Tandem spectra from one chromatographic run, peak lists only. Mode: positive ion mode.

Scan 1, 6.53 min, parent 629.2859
105.032(0.110),109.097(0.083),134.100(0.072),137.129(0.082),149.133(0.074),151.075(0.069),159.116(0.111),163.075(0.093),171.081(0.072),189.015(0.074),190.096(0.082),195.119(0.094),225.011(0.071),238.172(0.070),259.163(0.074),261.110(1.000),262.115(0.156),267.157(0.075),287.085(0.112),307.231(0.071),317.170(0.185),338.104(0.106),373.193(0.070),388.243(0.224),389.254(0.092),409.127(0.515),410.123(0.239),411.257(0.072),440.361(0.092),507.202(0.240),508.201(0.074),567.374(0.095),592.381(0.121),592.886(0.089),593.388(0.099),627.400(0.099)

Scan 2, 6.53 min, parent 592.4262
135.041(0.131),146.871(0.126),161.129(0.179),171.084(0.122),175.113(0.124),204.248(0.141),221.129(0.126),227.056(0.122),227.142(0.124),229.194(0.122),235.135(0.136),317.671(0.129),321.252(0.126),324.165(0.143),333.288(0.141),356.279(0.196),363.302(0.129),365.141(0.196),376.250(0.129),377.218(0.126),388.255(0.193),421.288(0.124),433.299(0.126),551.333(1.000),551.410(0.134),552.343(0.380),561.883(0.146),563.374(0.141),569.161(0.129),573.386(0.124),576.404(0.134),584.823(0.148),589.306(0.189),589.399(0.575),590.383(0.373),590.628(0.138)

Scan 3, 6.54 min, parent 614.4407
79.995(0.382),125.096(0.376),133.063(0.363),139.075(0.363),165.085(0.363),201.159(0.408),229.160(0.440),277.191(0.357),302.212(0.446),307.189(0.357),325.198(0.503),355.268(0.522),367.293(0.395),391.303(0.478),398.708(0.357),407.283(0.446),409.341(0.363),417.310(0.624),424.325(0.535),428.233(0.357),429.357(0.376),433.190(0.427),435.324(0.542),437.337(0.624),454.351(0.363),455.358(0.548),456.361(0.370),549.372(0.408),599.372(0.408),611.348(0.643),611.381(0.401),611.424(0.535),612.341(0.446),612.404(0.764),612.453(1.000),612.705(0.357)

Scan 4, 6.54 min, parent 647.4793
91.051(0.198),109.101(0.198),112.016(0.202),118.991(0.205),121.104(0.202),141.095(0.198),147.120(0.213),160.115(0.198),167.087(0.221),170.105(0.221),191.106(0.418),197.132(0.240),205.161(0.240),208.143(0.202),245.144(0.251),263.138(0.316),265.137(0.278),292.161(0.202),307.203(0.209),311.147(0.228),319.186(0.323),333.192(0.247),354.218(0.202),388.247(0.327),424.136(0.217),429.250(0.228),429.300(0.202),433.368(0.205),436.276(0.202),439.354(0.357),471.395(0.209),587.383(0.213),616.395(0.205),627.380(0.209),644.442(0.221),645.406(1.000)

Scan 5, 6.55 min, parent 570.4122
101.058(0.281),114.086(0.307),125.098(0.573),133.093(0.417),140.111(0.281),181.132(0.328),199.904(0.276),223.136(0.307),226.073(0.281),232.188(0.433),253.211(0.271),265.155(0.287),268.162(0.287),281.719(0.287),283.233(0.271),284.155(0.271),317.171(0.360),325.235(0.302),329.211(0.287),333.243(0.292),335.202(0.276),383.291(0.261),417.296(0.271),438.333(0.266),520.388(0.261),524.251(0.266),550.170(0.266),559.318(0.307),567.344(0.448),567.379(0.604),567.483(0.287),567.891(0.412),568.358(0.302),568.387(1.000)

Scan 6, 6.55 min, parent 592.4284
101.057(0.251),121.116(0.150),143.086(0.148),147.123(0.148),149.085(0.170),171.129(0.150),185.080(0.150),203.187(0.167),207.062(0.170),229.107(0.156),262.178(0.148),265.155(0.148),274.177(0.142),275.206(0.159),305.138(0.209),311.255(1.000),321.161(0.175),349.176(0.145),406.296(0.142),423.306(0.148),435.318(0.334),473.297(0.262),475.294(0.153),503.253(0.148),516.060(0.150),528.755(0.153),531.364(0.209),534.357(0.145),547.371(0.195),551.335(0.504),552.335(0.345),553.354(0.175),589.376(0.705),590.372(0.298),590.413(0.582),590.872(0.178)

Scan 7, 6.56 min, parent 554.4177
49.992(0.217),91.977(0.217),100.074(0.270),125.096(0.226),128.065(0.226),132.866(0.230),152.124(0.217),153.125(0.239),165.091(0.217),167.071(0.226),171.102(0.344),191.184(0.365),195.142(0.243),197.085(0.270),227.124(0.313),231.201(0.230),263.119(0.235),279.112(0.252),285.195(0.313),288.168(0.222),295.149(0.322),302.209(0.822),303.216(0.309),325.258(0.274),331.217(0.239),362.250(0.261),409.221(0.226),422.222(0.213),440.246(0.235),469.360(0.235),493.330(0.383),551.370(1.000),551.426(0.313),552.299(0.457),552.345(0.613),552.382(0.439)

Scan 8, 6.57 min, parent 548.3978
54.998(0.105),93.058(0.124),95.050(0.118),97.104(0.105),131.084(0.146),141.059(0.150),144.075(0.241),156.076(0.116),166.109(0.106),193.127(0.116),208.065(0.118),210.119(0.118),217.105(0.101),223.088(0.112),235.096(0.110),249.110(0.280),253.088(0.106),254.063(0.114),261.108(0.225),265.263(0.101),311.251(0.168),313.224(0.120),317.252(0.112),320.185(0.101),353.227(0.112),385.319(0.101),424.935(0.112),475.263(0.103),481.327(0.110),509.324(0.158),518.086(0.106),545.350(1.000),545.404(0.343),546.349(0.637)

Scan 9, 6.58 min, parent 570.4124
111.079(0.614),135.112(0.583),142.886(0.677),143.086(0.573),146.171(0.531),149.092(0.531),151.111(0.573),183.104(0.937),185.082(0.531),221.126(0.531),245.129(0.552),249.154(0.604),261.145(0.927),262.194(0.521),263.099(0.562),271.182(0.614),283.230(0.656),287.043(0.552),311.264(0.531),313.283(0.573),321.168(0.593),385.319(0.875),393.369(0.625),406.332(0.562),409.329(0.698),429.262(0.677),490.407(0.531),499.335(0.542),513.529(0.593),533.391(0.531),555.361(0.593),566.862(0.593),567.381(0.750),567.430(0.771),568.378(1.000),568.905(0.552)

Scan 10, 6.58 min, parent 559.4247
92.057(0.274),105.074(0.279),108.076(0.268),111.090(0.274),127.112(0.335),133.100(0.441),165.093(0.330),168.116(0.279),204.194(0.386),223.141(0.296),227.137(0.285),266.098(0.285),277.188(0.335),282.150(0.279),283.170(0.425),307.120(0.559),309.221(0.274),310.247(0.285),311.205(0.307),323.224(0.274),329.211(0.313),344.229(0.274),347.257(0.531),373.873(0.279),389.204(0.279),399.200(0.324),415.280(0.279),446.766(0.347),485.404(0.279),501.337(0.643),526.341(1.000),527.337(0.458),545.353(0.285),556.375(0.313),557.325(0.564),557.358(0.492)

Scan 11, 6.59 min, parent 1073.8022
106.956(0.743),145.103(1.000),146.859(0.743),179.067(0.714),190.085(0.829),213.118(0.728),224.212(0.771),227.133(0.728),245.048(0.785),257.064(0.871),259.160(0.914),269.182(0.757),305.119(0.757),305.213(0.728),401.381(0.757),421.209(0.785),437.272(0.728),446.325(0.800),463.309(0.771),502.298(0.771),517.279(0.728),559.806(0.728),563.383(0.814),603.269(0.728),617.309(0.957),619.346(0.900),645.398(0.814),661.403(0.728),662.407(1.000),701.454(0.914),766.370(0.843),768.667(0.743),801.534(0.800),825.519(0.757),919.611(0.785),1069.656(0.985)

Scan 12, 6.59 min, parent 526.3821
95.083(0.898),129.054(0.531),134.180(0.674),137.163(0.612),145.103(1.000),149.093(0.541),155.120(0.622),175.111(0.949),191.106(0.561),195.105(0.541),201.151(0.592),207.103(0.561),207.132(0.878),219.143(0.622),223.098(0.541),227.126(0.919),246.107(0.633),289.150(0.653),321.242(0.857),345.237(0.715),351.291(0.551),471.293(0.612),484.445(0.694),508.358(0.520),515.156(0.520),523.345(0.715),524.337(0.898),524.398(0.561)

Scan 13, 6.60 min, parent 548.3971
119.090(0.141),155.107(0.149),176.072(0.123),177.108(0.123),178.176(0.126),182.164(0.128),187.146(0.131),189.154(0.126),201.087(0.154),217.084(0.128),217.187(0.123),223.136(0.174),250.151(0.123),252.190(0.131),261.133(0.208),267.116(0.228),273.187(0.123),276.209(0.139),278.188(0.182),285.251(0.146),295.867(0.136),307.960(0.136),312.263(0.128),340.146(0.144),344.206(0.167),377.264(0.128),378.656(0.177),413.300(0.133),431.366(0.123),451.245(0.123),477.219(0.136),504.834(0.133),511.341(0.172),544.846(0.164),545.341(1.000),546.343(0.649)

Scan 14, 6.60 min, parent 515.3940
113.054(0.102),124.079(0.108),125.098(0.104),140.078(0.097),144.077(0.099),153.061(0.102),159.128(0.102),165.057(0.095),168.077(0.121),177.115(0.159),177.137(0.110),188.152(0.091),196.142(0.101),198.161(0.091),201.148(0.127),217.108(0.097),221.153(0.102),226.119(0.095),245.139(0.186),257.223(0.097),281.132(0.095),287.151(0.239),309.242(0.152),315.148(0.120),341.203(0.095),385.278(0.101),420.225(0.093),434.083(0.099),455.084(0.095),455.347(0.112),456.332(0.097),481.351(0.101),483.836(0.097),501.291(0.097),512.335(0.190),513.346(1.000)

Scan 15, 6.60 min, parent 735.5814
70.881(0.431),88.889(0.293),98.065(0.345),107.085(0.523),109.068(0.304),119.084(0.304),131.088(0.322),188.146(0.310),191.105(0.517),199.075(0.322),227.148(0.339),247.047(0.293),249.112(0.293),249.161(0.310),251.177(0.299),265.106(0.408),267.112(0.310),291.162(0.558),294.234(0.402),333.209(0.299),397.184(0.471),417.227(0.368),426.272(0.316),433.226(0.373),454.342(0.299),455.343(0.299),529.346(0.356),549.363(0.425),577.426(0.316),717.450(0.431),730.989(0.322),732.425(0.379),733.375(0.385),733.460(0.730),733.469(1.000),733.665(0.322)

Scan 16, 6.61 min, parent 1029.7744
109.116(0.870),121.102(0.725),155.082(0.725),161.098(0.725),171.115(0.783),177.124(0.783),179.106(0.826),186.087(0.725),193.121(0.725),201.145(0.812),259.047(0.725),304.258(0.768),307.205(1.000),313.165(0.783),320.355(0.928),339.702(0.870),345.202(0.739),363.222(0.725),366.217(0.942),373.230(0.725),385.228(0.841),418.967(0.855),447.291(0.754),455.695(0.739),477.334(1.000),484.909(0.942),487.307(0.972),539.350(0.754),539.392(0.798),565.415(0.768),641.414(0.798),666.461(0.913),686.513(0.711),699.340(0.725),792.427(0.986),1026.591(0.725)

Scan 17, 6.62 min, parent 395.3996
91.055(0.207),95.084(0.481),103.054(0.159),105.070(0.725),106.073(0.240),107.086(0.215),109.102(0.271),115.055(0.405),117.071(0.438),119.084(0.510),121.104(0.184),123.117(0.279),129.070(0.378),130.076(0.479),131.085(0.678),141.075(0.172),142.077(0.174),143.085(0.180),144.090(0.221),145.101(1.000),146.106(0.184),147.118(0.382),151.153(0.161),157.101(0.584),158.107(0.357),159.117(0.965),161.131(0.388),170.110(0.155),171.116(0.176),173.135(0.256),185.131(0.225),187.148(0.178),199.149(0.345),200.154(0.194),213.165(0.240),241.197(0.302)

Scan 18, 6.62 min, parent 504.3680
96.907(0.329),123.117(0.362),144.077(0.382),154.081(0.408),163.151(0.342),165.085(0.329),165.135(0.322),167.104(0.362),177.100(0.336),177.121(0.368),194.062(0.375),209.114(0.336),211.212(0.322),218.778(0.368),237.946(0.368),259.195(0.375),273.180(0.664),274.179(0.460),289.164(0.355),293.202(0.533),319.228(0.368),391.235(0.329),419.228(0.355),424.246(0.336),425.985(0.375),464.208(0.316),466.374(0.316),481.325(0.342),501.314(0.697),501.366(0.677),502.319(1.000),502.373(0.625)

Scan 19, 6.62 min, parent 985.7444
111.046(0.515),112.988(0.525),129.065(1.000),165.054(0.555),171.102(0.525),171.120(0.574),195.008(0.574),201.125(0.693),211.146(0.515),217.090(0.594),233.123(0.624),235.175(0.535),306.207(0.614),326.115(0.535),361.159(0.545),383.112(0.505),393.259(0.535),393.288(0.663),395.231(0.594),405.146(0.881),410.253(0.515),431.271(0.525),463.300(0.970),502.374(0.565),504.305(0.644),541.295(0.545),615.424(0.505),616.099(0.545),619.455(0.505),641.363(0.555),663.410(0.614),675.662(0.515),839.571(0.574),983.461(0.644),983.549(0.614),983.740(0.684)

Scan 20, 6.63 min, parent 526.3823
75.939(0.446),109.099(0.600),133.103(0.638),141.078(0.423),145.100(0.408),162.900(0.408),163.150(0.953),187.155(0.462),192.114(0.408),201.159(0.446),209.131(0.631),217.076(0.446),227.125(1.000),235.132(0.531),245.118(0.408),261.149(0.415),273.180(0.638),285.235(0.446),286.317(0.462),301.169(0.423),313.215(0.608),314.227(0.500),319.221(0.554),320.181(0.423),329.210(0.615),373.277(0.423),388.718(0.423),389.288(0.669),392.293(0.508),467.304(0.477),468.314(0.423),469.371(0.623),507.105(0.423),523.349(0.569),524.326(0.546),524.406(0.477)

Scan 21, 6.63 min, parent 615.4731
107.086(0.874),119.085(0.478),121.101(0.640),122.100(0.469),133.095(0.541),145.088(0.496),153.127(0.496),157.100(0.469),161.094(1.000),163.078(0.901),187.158(0.478),203.050(0.505),203.181(0.784),214.124(0.514),233.177(0.469),245.135(0.532),264.162(0.469),277.228(0.568),287.203(0.469),299.160(0.486),301.145(0.514),305.134(0.603),317.174(0.685),319.181(0.505),323.208(0.478),333.227(0.577),336.233(0.514),337.232(0.631),346.232(0.496),351.215(0.505),411.318(0.631),445.254(0.514),457.472(0.486),457.761(0.568),498.375(0.486),613.410(0.973)

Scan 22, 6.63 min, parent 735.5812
95.050(0.223),95.087(0.402),109.068(0.201),153.053(0.208),153.095(0.208),159.115(0.305),163.069(0.219),174.083(0.238),175.147(0.212),179.064(0.216),189.122(0.201),211.094(0.290),249.106(0.372),263.206(0.216),267.135(0.219),275.199(0.238),339.263(0.275),350.280(0.208),365.198(0.205),373.236(0.208),388.713(0.208),417.267(0.253),423.236(0.219),431.758(0.223),449.300(0.234),461.252(0.294),462.235(0.245),501.385(0.216),545.342(0.279),573.379(0.205),591.362(0.283),595.315(0.260),635.274(0.231),673.405(0.260),732.443(0.275),733.465(1.000)

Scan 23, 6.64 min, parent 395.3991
91.052(0.191),95.083(0.216),105.070(0.747),107.085(0.309),108.086(0.169),109.102(0.413),115.054(0.188),117.070(0.366),119.084(0.650),129.069(0.312),130.075(0.238),131.088(0.231),133.099(0.322),135.112(0.262),137.052(0.178),143.089(0.366),145.100(1.000),147.116(0.462),149.092(0.166),157.099(0.341),159.115(0.875),160.119(0.328),161.131(0.350),171.116(0.238),173.133(0.247),185.139(0.188),186.141(0.284),189.132(0.175),195.867(0.203),199.152(0.353),201.160(0.272),214.168(0.172),241.196(0.222),289.282(0.225),314.305(0.172),327.310(0.166)

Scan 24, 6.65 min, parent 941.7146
109.062(0.478),113.090(0.442),134.895(0.496),143.114(0.619),149.094(0.478),153.098(0.469),173.132(0.487),203.138(0.735),206.114(0.539),208.108(0.531),217.102(0.504),239.139(0.460),241.187(0.469),245.156(0.478),251.083(0.522),315.270(0.460),356.290(0.478),415.287(0.478),417.266(0.460),427.206(0.646),445.166(0.699),487.244(0.451),487.303(0.451),493.322(0.478),512.200(0.451),547.272(0.681),615.309(0.460),615.430(0.832),679.412(0.602),683.401(0.469),769.328(0.522),846.644(0.460),937.542(0.699),938.547(0.964),939.562(0.513),939.605(1.000)

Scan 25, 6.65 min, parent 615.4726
81.913(0.627),105.070(0.444),107.085(1.000),119.084(0.421),121.104(0.389),127.857(0.381),131.085(0.405),133.063(0.373),159.126(0.468),171.118(0.397),175.124(0.397),183.118(0.381),186.929(0.452),187.114(0.698),191.104(0.571),191.183(0.397),203.155(0.460),204.146(0.421),211.153(0.405),213.168(0.389),241.193(0.468),249.136(0.389),253.166(0.405),267.191(0.381),285.258(0.468),309.232(0.389),315.166(0.397),317.166(0.936),335.278(0.381),336.178(0.389),337.120(0.651),337.240(0.603),345.152(0.413),611.960(0.397),613.372(0.579),613.410(0.968)

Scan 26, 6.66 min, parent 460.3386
104.995(0.412),107.092(0.420),111.048(0.496),125.102(0.403),135.119(0.445),135.823(0.487),144.081(0.470),145.101(0.605),151.114(0.395),161.136(0.748),199.076(0.487),199.117(0.412),201.121(0.420),207.099(0.437),222.162(0.504),225.162(0.470),229.216(0.403),243.168(0.420),281.182(0.529),285.242(1.000),303.231(0.420),309.179(0.412),382.329(0.454),401.197(0.496),425.340(0.395),446.732(0.487),454.792(0.479),457.339(0.882),458.345(0.538)

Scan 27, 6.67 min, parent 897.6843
117.092(0.304),129.081(0.345),171.097(0.333),189.050(0.333),191.104(0.328),227.142(0.316),256.140(0.322),261.225(0.316),267.120(0.316),267.150(0.316),272.103(0.363),290.166(0.316),301.182(0.345),335.271(0.339),346.080(0.328),351.211(0.304),427.212(0.661),439.244(0.310),445.215(0.363),452.674(0.304),475.271(0.322),481.277(0.316),530.268(0.310),541.366(0.440),547.407(0.304),563.321(0.322),577.416(0.328),648.412(0.304),731.520(0.333),744.453(0.316),754.382(0.304),893.608(0.381),894.325(0.322),894.558(0.322),895.551(0.423),895.562(1.000)

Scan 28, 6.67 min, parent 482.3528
97.098(0.410),99.105(0.340),109.103(0.354),142.129(0.333),147.118(0.354),163.073(0.340),169.046(0.375),176.992(0.361),188.105(0.361),189.113(0.340),203.113(0.382),203.183(0.354),204.120(0.458),217.090(0.333),229.131(0.403),231.107(0.340),243.124(0.333),245.060(0.396),280.266(0.361),289.150(0.340),324.257(0.347),355.292(0.472),379.310(0.389),385.243(0.340),385.302(0.340),388.070(0.340),423.317(0.458),425.301(0.583),427.218(0.389),453.317(0.389),461.327(0.347),465.316(0.382),474.123(0.382),479.336(1.000),480.297(0.417),480.332(0.812)

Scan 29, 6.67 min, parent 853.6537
95.082(0.318),97.102(0.300),113.119(0.312),139.075(0.294),144.086(0.406),147.112(0.294),149.096(0.300),155.073(0.323),171.096(0.394),173.137(0.306),183.112(0.300),184.071(0.664),192.130(0.394),211.093(0.329),228.129(0.318),233.121(0.365),241.107(0.300),247.259(0.370),266.151(0.294),267.192(0.323),277.178(0.300),283.032(0.300),310.194(0.394),338.413(0.294),438.332(0.465),489.355(0.306),497.354(0.318),569.336(0.294),579.253(0.300),594.911(0.300),663.413(0.335),849.524(0.329),849.541(0.465),850.500(0.482),850.549(0.359),851.520(1.000)

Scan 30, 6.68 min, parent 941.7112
91.054(0.437),159.108(0.479),165.093(0.437),165.123(0.496),168.124(0.437),171.097(0.462),172.084(0.773),183.110(0.454),184.071(0.647),185.085(0.924),223.144(0.487),225.116(0.445),234.164(0.437),255.173(0.487),273.187(0.504),295.259(0.445),296.154(0.471),312.183(0.437),327.161(0.479),340.069(0.479),354.745(0.538),355.229(0.462),380.167(0.479),447.312(0.437),455.292(0.479),471.235(0.513),477.302(0.538),495.289(0.454),509.265(0.445),519.154(0.513),615.413(0.596),824.005(0.504),937.591(0.605),939.518(0.580),939.568(1.000),939.632(0.521)

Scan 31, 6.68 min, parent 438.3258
66.912(0.530),105.070(0.959),107.088(1.000),123.123(0.530),131.082(0.582),145.103(0.520),149.094(0.582),151.036(0.500),163.090(0.510),165.062(0.541),169.128(0.592),170.115(0.490),177.116(0.480),189.165(0.541),189.195(0.480),190.145(0.520),211.095(0.653),215.177(0.582),227.184(0.663),233.133(0.551),242.037(0.510),243.212(0.510),258.072(0.561),309.162(0.490),320.025(0.500),329.272(0.541),355.176(0.561),365.158(0.530),401.309(0.541),420.507(0.561),423.223(0.530),435.331(0.490),435.775(0.623),436.302(0.908)

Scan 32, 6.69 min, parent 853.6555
105.072(0.439),125.098(0.692),128.066(0.400),159.113(0.439),171.079(0.431),173.147(0.392),184.069(0.523),189.097(0.392),189.123(0.662),205.087(0.408),241.202(0.423),359.237(0.400),361.205(0.416),369.224(0.708),383.218(0.408),413.085(0.416),415.269(0.400),423.149(0.416),443.321(0.408),448.339(0.500),511.331(0.531),515.340(0.462),533.322(0.477),535.303(0.400),551.331(0.431),570.356(0.431),594.373(0.569),613.441(0.508),657.402(0.400),664.378(0.408),720.408(0.569),790.402(0.439),793.456(0.416),810.566(0.469),849.521(0.615),851.536(1.000)

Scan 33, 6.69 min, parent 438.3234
100.096(0.366),123.082(0.395),137.127(0.515),149.132(0.523),152.154(0.373),155.040(0.366),165.085(0.381),175.150(0.679),191.175(0.395),201.162(0.470),203.144(0.373),213.077(0.373),227.181(0.381),237.146(0.366),241.221(0.358),248.205(0.410),252.139(0.395),259.185(0.440),292.276(0.351),365.215(0.351),373.254(0.366),378.273(0.425),381.342(0.366),391.242(0.381),391.336(0.351),393.369(0.627),418.252(0.366),435.219(0.425),436.287(1.000),436.333(0.911)

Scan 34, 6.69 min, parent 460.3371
109.105(0.319),127.078(0.294),135.118(0.456),145.868(0.281),165.164(0.375),185.096(0.287),195.033(0.287),205.118(0.575),245.181(0.287),258.168(0.312),261.254(0.281),267.169(0.281),269.769(0.412),271.182(0.312),271.234(0.344),275.263(0.456),277.188(0.369),277.281(0.344),286.270(0.294),301.210(0.287),303.298(0.312),334.143(0.300),334.667(0.294),338.706(0.338),344.236(0.294),351.215(0.312),384.331(0.325),387.690(0.294),415.360(0.625),423.345(0.362),427.356(0.400),435.290(0.394),441.321(0.544),457.305(0.581),457.350(0.312),458.303(1.000)

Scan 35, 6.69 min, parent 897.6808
72.971(0.468),76.972(0.452),99.064(0.548),119.091(0.863),127.040(0.460),127.116(0.444),151.148(0.411),153.088(0.702),179.140(0.435),198.097(0.476),203.147(0.444),223.119(0.468),231.140(0.444),231.167(0.411),237.192(0.492),307.182(0.427),319.192(0.500),322.169(0.516),331.185(0.444),335.220(0.435),416.289(0.653),425.242(0.419),427.210(0.476),429.218(0.573),481.355(0.419),487.259(0.444),522.798(0.500),529.325(0.452),561.270(0.419),585.337(0.532),777.485(0.468),817.846(0.419),893.610(1.000),894.630(0.839),895.588(0.556),895.650(0.879)

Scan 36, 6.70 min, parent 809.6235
53.074(0.119),58.989(0.095),102.015(0.099),142.076(0.106),151.109(0.114),184.074(1.000),185.077(0.166),186.077(0.095),211.078(0.097),217.075(0.099),232.048(0.104),233.118(0.095),339.178(0.095),341.210(0.095),351.267(0.097),383.170(0.095),410.016(0.108),423.186(0.099),459.268(0.095),465.329(0.118),477.028(0.097),478.343(0.101),494.347(0.131),495.308(0.129),510.331(0.101),592.489(0.110),621.426(0.101),655.378(0.119),787.520(0.099),805.511(0.151),806.497(0.149),806.561(0.175),806.883(0.114),807.449(0.106),807.531(0.524),807.611(0.129)

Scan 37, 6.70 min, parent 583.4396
99.970(0.464),111.117(0.473),123.080(0.437),133.102(0.500),155.125(0.546),169.090(0.491),199.138(0.428),201.128(0.455),211.098(0.973),215.129(0.446),240.986(0.473),241.167(0.582),265.002(0.437),273.256(0.446),285.224(0.446),287.156(0.446),313.195(0.446),357.127(0.428),371.205(0.682),379.229(0.428),380.671(0.518),383.193(0.428),409.251(0.446),438.290(0.437),439.276(0.500),502.400(0.482),523.354(0.464),538.365(0.500),547.444(0.591),563.359(0.628),580.305(0.646),580.363(0.909),580.390(0.810),580.889(0.446),581.354(1.000),581.562(0.591)

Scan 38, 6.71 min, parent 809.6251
184.074(1.000),377.239(0.255),495.365(0.227),807.537(0.281)

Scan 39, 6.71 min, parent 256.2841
52.050(0.492),62.005(0.394),75.037(0.672),93.071(1.000),97.065(0.689),98.957(0.574),102.097(0.738),151.106(0.344),153.958(0.738),160.979(0.984),187.195(0.558),198.091(0.508),198.116(0.606),200.190(0.672),214.217(0.541),215.173(0.721),219.102(0.606)

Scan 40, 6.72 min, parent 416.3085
97.067(0.750),108.852(0.938),111.037(0.922),123.038(0.782),133.012(0.953),147.110(0.641),148.081(0.735),150.135(0.703),152.201(0.625),157.996(0.969),161.138(0.625),187.106(0.703),214.170(0.735),233.067(0.782),233.206(0.797),239.122(0.797),269.221(0.703),289.231(0.625),293.205(0.703),301.251(0.703),307.234(0.688),349.198(0.672),381.302(1.000),397.303(0.703),401.229(0.719),401.360(0.688),401.396(0.782),412.673(0.625),413.322(0.641),413.765(0.656),414.230(0.656)

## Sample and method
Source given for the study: LapTop
Mass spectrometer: maXis
Study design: 47 runs from 96-well plate positions, measured on a maXis instrument.
Dataset: LapTop v2
